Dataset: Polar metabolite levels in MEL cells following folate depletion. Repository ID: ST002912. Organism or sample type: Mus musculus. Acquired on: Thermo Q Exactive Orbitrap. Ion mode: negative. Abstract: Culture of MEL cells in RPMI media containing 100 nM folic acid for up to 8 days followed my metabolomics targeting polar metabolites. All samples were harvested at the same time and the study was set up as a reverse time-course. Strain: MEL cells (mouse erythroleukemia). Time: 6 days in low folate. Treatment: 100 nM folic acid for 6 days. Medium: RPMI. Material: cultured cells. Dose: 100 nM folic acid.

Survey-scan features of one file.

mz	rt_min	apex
398.059	5.77	3.5e4
385.094	5.77	3.2e4
360.889	5.77	3.2e4
106.041	5.77	2.7e4
256.058	5.79	4.3e4
180.016	5.79	2.9e4
213.150	5.79	2.8e4
260.010	5.79	2.6e4
88.997	5.81	3.9e4
146.025	5.81	3.2e4
275.003	5.81	3.1e4
397.228	5.81	2.2e4
129.039	5.84	9.2e4
191.011	5.84	6.0e4
381.375	5.84	3.1e4
190.032	5.84	2.6e4
279.125	5.84	2.6e4
261.007	5.86	1.1e5
274.021	5.86	7.8e4
313.090	5.86	4.2e4
185.112	5.86	3.0e4
181.087	5.86	2.3e4
142.999	5.89	1.8e5
110.036	5.89	9.4e4
121.032	5.89	6.8e4
161.065	5.91	4.5e4
252.995	5.91	3.2e4
188.093	5.91	2.8e4
134.048	5.93	9.6e4
125.047	5.96	4.4e5
191.011	5.96	6.7e4
191.108	5.96	3.3e4
127.898	5.96	3.1e4
170.083	5.96	2.8e4
200.016	5.96	2.4e4
72.993	5.98	3.1e5
91.029	5.98	1.0e5
217.084	5.98	7.4e4
352.090	5.98	5.7e4
334.079	5.98	4.1e4
